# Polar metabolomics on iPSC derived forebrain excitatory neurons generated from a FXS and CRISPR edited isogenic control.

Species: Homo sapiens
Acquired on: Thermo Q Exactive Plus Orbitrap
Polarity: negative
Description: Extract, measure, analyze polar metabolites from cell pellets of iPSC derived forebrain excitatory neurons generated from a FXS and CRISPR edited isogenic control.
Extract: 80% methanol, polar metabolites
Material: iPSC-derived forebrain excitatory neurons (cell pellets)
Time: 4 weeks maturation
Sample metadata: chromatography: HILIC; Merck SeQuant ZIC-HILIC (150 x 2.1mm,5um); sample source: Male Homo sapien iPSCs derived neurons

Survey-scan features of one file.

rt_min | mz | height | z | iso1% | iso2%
13.28 | 213.089 | 1.9e5 | - | - | -
13.28 | 135.030 | 1.8e5 | - | - | -
13.28 | 200.094 | 1.7e5 | - | - | -
13.28 | 134.071 | 1.7e5 | - | - | -
13.28 | 133.059 | 1.5e5 | - | - | -
13.28 | 156.056 | 1.5e5 | - | - | -
13.28 | 165.077 | 1.4e5 | - | - | -
13.28 | 211.073 | 1.4e5 | - | - | -
13.28 | 104.024 | 1.2e5 | - | - | -
13.28 | 177.041 | 1.2e5 | - | - | -
13.28 | 172.957 | 1.1e5 | - | - | -
13.28 | 79.029 | 1.0e5 | - | - | -
13.28 | 176.082 | 1.0e5 | - | - | -
13.28 | 94.040 | 9.1e4 | - | - | -
13.28 | 123.030 | 9.0e4 | - | - | -
13.28 | 132.039 | 8.7e4 | - | - | -
13.28 | 188.093 | 8.5e4 | - | - | -
13.28 | 136.014 | 7.5e4 | - | - | -
13.28 | 215.068 | 7.4e4 | - | - | -
13.28 | 186.067 | 6.6e4 | - | - | -
13.28 | 164.057 | 6.2e4 | - | - | -
13.28 | 112.050 | 6.1e4 | - | - | -
13.28 | 119.043 | 6.1e4 | - | - | -
13.28 | 227.105 | 6.0e4 | - | - | -
13.28 | 141.066 | 6.0e4 | - | - | -
13.28 | 93.045 | 5.6e4 | - | - | -
13.28 | 257.116 | 5.6e4 | - | - | -
13.28 | 109.003 | 5.3e4 | - | - | -
13.28 | 149.082 | 5.3e4 | - | - | -
13.28 | 72.992 | 4.9e4 | - | - | -
13.28 | 137.071 | 4.8e4 | - | - | -
13.28 | 168.077 | 4.7e4 | - | - | -
13.28 | 156.041 | 4.4e4 | - | - | -
13.28 | 257.079 | 4.3e4 | - | - | -
13.28 | 226.084 | 4.2e4 | - | - | -
13.28 | 226.109 | 4.1e4 | - | - | -
13.28 | 285.111 | 4.0e4 | - | - | -
13.28 | 167.045 | 3.9e4 | - | - | -
13.28 | 96.044 | 3.8e4 | - | - | -
13.28 | 209.068 | 3.7e4 | - | - | -
13.28 | 151.070 | 3.7e4 | - | - | -
13.28 | 296.127 | 3.7e4 | - | - | -
13.28 | 125.899 | 3.5e4 | - | - | -
13.30 | 96.959 | 5.2e4 | - | - | -
13.30 | 154.946 | 4.2e4 | - | - | -
13.30 | 130.929 | 3.6e4 | - | - | -
13.33 | 174.107 | 6.9e4 | - | - | -
13.33 | 107.933 | 3.9e4 | - | - | -
13.35 | 165.018 | 3.7e4 | - | - | -
13.38 | 130.050 | 4.0e4 | - | - | -
13.40 | 72.008 | 4.9e4 | - | - | -
13.40 | 151.075 | 3.4e4 | - | - | -
13.42 | 214.073 | 2.4e5 | - | - | -
13.42 | 152.046 | 2.2e5 | - | - | -
13.42 | 117.020 | 2.0e5 | - | - | -
13.42 | 161.082 | 1.6e5 | - | - | -
13.42 | 162.078 | 1.4e5 | - | - | -
13.42 | 111.055 | 1.3e5 | - | - | -
13.42 | 132.019 | 1.3e5 | - | - | -
13.42 | 191.093 | 1.1e5 | - | - | -
13.42 | 151.061 | 1.1e5 | - | - | -
13.42 | 84.019 | 8.6e4 | - | - | -
13.42 | 97.003 | 7.6e4 | - | - | -
13.42 | 146.046 | 6.7e4 | - | - | -
13.42 | 126.030 | 6.7e4 | - | - | -
13.42 | 187.073 | 6.5e4 | - | - | -
13.42 | 168.041 | 6.2e4 | - | - | -
13.42 | 127.014 | 5.0e4 | - | - | -
13.42 | 249.089 | 4.9e4 | - | - | -
13.42 | 204.052 | 4.4e4 | - | - | -
13.42 | 167.045 | 4.3e4 | - | - | -
13.42 | 123.066 | 4.2e4 | - | - | -
13.42 | 92.013 | 3.8e4 | - | - | -
13.42 | 121.003 | 3.8e4 | - | - | -
13.42 | 211.097 | 3.6e4 | - | - | -
13.45 | 135.067 | 1.3e5 | - | - | -
13.45 | 108.032 | 6.1e4 | - | - | -
13.45 | 92.032 | 6.0e4 | - | - | -
13.45 | 206.068 | 5.7e4 | - | - | -
13.45 | 217.084 | 5.7e4 | - | - | -
13.45 | 164.057 | 5.5e4 | - | - | -
13.45 | 139.014 | 5.5e4 | - | - | -
13.45 | 195.067 | 4.9e4 | - | - | -
13.45 | 137.071 | 4.7e4 | - | - | -
13.45 | 192.088 | 4.4e4 | - | - | -
13.45 | 122.966 | 3.8e4 | - | - | -
13.47 | 181.051 | 3.8e4 | - | - | -
13.47 | 213.186 | 3.5e4 | - | - | -
13.50 | 131.090 | 3.8e4 | - | - | -
13.50 | 278.891 | 3.5e4 | - | - | -
13.52 | 105.935 | 7.5e4 | - | - | -
13.57 | 114.935 | 4.7e4 | - | - | -
13.57 | 254.876 | 4.6e4 | - | - | -
13.57 | 153.066 | 4.2e4 | - | - | -
13.59 | 210.078 | 2.3e5 | - | - | -
13.59 | 174.066 | 2.2e5 | - | - | -
13.59 | 228.089 | 1.8e5 | - | - | -
13.59 | 108.038 | 1.8e5 | - | - | -
13.59 | 225.089 | 1.6e5 | - | - | -
13.59 | 226.073 | 1.2e5 | - | - | -
13.59 | 241.084 | 1.2e5 | - | - | -
13.59 | 229.084 | 1.1e5 | - | - | -
13.59 | 74.992 | 1.1e5 | - | - | -
13.59 | 243.100 | 1.1e5 | 1 | 5 | -
13.59 | 230.105 | 1.0e5 | - | - | -
13.59 | 239.105 | 1.0e5 | 1 | 5 | 5
13.59 | 232.084 | 9.3e4 | - | - | -
13.59 | 144.019 | 8.9e4 | - | - | -
13.59 | 253.084 | 8.4e4 | - | - | -
13.59 | 224.094 | 8.2e4 | - | - | -
13.59 | 223.073 | 7.7e4 | - | - | -
13.59 | 197.083 | 7.6e4 | - | - | -
13.59 | 197.057 | 7.1e4 | - | - | -
13.59 | 246.100 | 6.6e4 | - | - | -
13.59 | 188.046 | 6.1e4 | - | - | -
13.59 | 227.068 | 6.0e4 | - | - | -
13.59 | 269.116 | 5.9e4 | - | - | -
13.59 | 188.082 | 5.6e4 | - | - | -
13.59 | 242.068 | 5.3e4 | - | - | -
13.59 | 181.072 | 5.2e4 | - | - | -
13.59 | 238.073 | 5.1e4 | - | - | -
13.59 | 95.060 | 5.1e4 | - | - | -
13.59 | 256.084 | 4.7e4 | - | - | -
13.59 | 233.068 | 4.7e4 | - | - | -
13.59 | 137.071 | 4.7e4 | - | - | -
13.59 | 259.095 | 4.7e4 | - | - | -
13.59 | 208.062 | 4.5e4 | - | - | -
13.59 | 189.089 | 4.4e4 | - | - | -
13.59 | 253.121 | 4.4e4 | - | - | -
13.59 | 279.100 | 4.3e4 | - | - | -
13.59 | 225.078 | 4.2e4 | - | - | -
13.59 | 270.100 | 4.2e4 | - | - | -
13.59 | 107.060 | 4.2e4 | - | - | -
13.59 | 294.111 | 4.2e4 | - | - | -
13.59 | 149.071 | 4.1e4 | - | - | -
13.59 | 273.111 | 4.1e4 | - | - | -
13.59 | 254.105 | 4.1e4 | - | - | -
13.59 | 238.085 | 4.0e4 | - | - | -
13.59 | 224.058 | 3.9e4 | - | - | -
13.59 | 129.045 | 3.9e4 | - | - | -
13.59 | 280.096 | 3.9e4 | - | - | -
13.59 | 308.127 | 3.9e4 | - | - | -
13.59 | 257.079 | 3.8e4 | - | - | -
13.59 | 233.104 | 3.6e4 | - | - | -
13.59 | 236.094 | 3.6e4 | 1 | 14 | -
13.59 | 265.085 | 3.5e4 | - | - | -
13.59 | 199.133 | 3.3e4 | - | - | -
13.62 | 220.899 | 5.1e4 | - | - | -
13.64 | 264.101 | 4.7e4 | - | - | -
13.64 | 231.100 | 4.7e4 | - | - | -
13.64 | 194.056 | 4.4e4 | - | - | -
13.64 | 106.048 | 3.9e4 | - | - | -
13.67 | 117.020 | 2.5e5 | - | - | -
13.67 | 173.082 | 2.3e5 | - | - | -
13.67 | 160.062 | 1.8e5 | - | - | -
13.67 | 151.050 | 1.4e5 | - | - | -
13.67 | 146.054 | 1.3e5 | - | - | -
13.67 | 135.019 | 1.3e5 | - | - | -
13.67 | 199.073 | 1.2e5 | - | - | -
13.67 | 170.046 | 1.1e5 | - | - | -
13.67 | 117.045 | 8.8e4 | - | - | -
13.67 | 149.054 | 7.9e4 | - | - | -
13.67 | 192.077 | 7.4e4 | - | - | -
13.67 | 182.056 | 6.7e4 | - | - | -
13.67 | 126.019 | 5.8e4 | - | - | -
13.67 | 187.081 | 5.1e4 | - | - | -
13.67 | 137.054 | 4.8e4 | - | - | -
13.67 | 156.041 | 4.5e4 | - | - | -
13.67 | 168.077 | 3.9e4 | - | - | -
13.67 | 204.052 | 3.6e4 | - | - | -
13.67 | 96.044 | 3.3e4 | - | - | -
13.69 | 130.929 | 3.8e4 | - | - | -
13.69 | 90.932 | 3.4e4 | - | - | -
13.74 | 108.055 | 1.8e5 | - | - | -
13.74 | 183.067 | 1.6e5 | - | - | -
13.74 | 142.040 | 1.2e5 | - | - | -
13.74 | 164.082 | 1.2e5 | - | - | -
13.74 | 141.020 | 5.6e4 | - | - | -
13.74 | 187.098 | 4.5e4 | - | - | -
13.74 | 202.062 | 4.2e4 | - | - | -
13.74 | 200.173 | 3.7e4 | - | - | -
13.74 | 213.186 | 3.4e4 | - | - | -
13.74 | 154.946 | 3.4e4 | - | - | -
13.74 | 94.037 | 3.4e4 | - | - | -
13.74 | 198.041 | 3.3e4 | - | - | -
13.74 | 235.083 | 3.3e4 | - | - | -
13.74 | 199.098 | 3.3e4 | - | - | -
13.76 | 146.071 | 2.4e5 | - | - | -
13.76 | 94.003 | 2.4e5 | - | - | -
13.76 | 138.066 | 2.3e5 | - | - | -
13.76 | 117.020 | 2.2e5 | - | - | -
13.76 | 205.073 | 1.5e5 | - | - | -
13.76 | 200.057 | 1.4e5 | - | - | -
13.76 | 110.043 | 1.2e5 | - | - | -
13.76 | 96.055 | 1.2e5 | - | - | -
13.76 | 112.936 | 1.2e5 | - | - | -
13.76 | 98.035 | 1.2e5 | - | - | -
13.76 | 76.003 | 9.9e4 | - | - | -
13.76 | 242.105 | 8.6e4 | - | - | -
13.76 | 219.088 | 8.3e4 | - | - | -
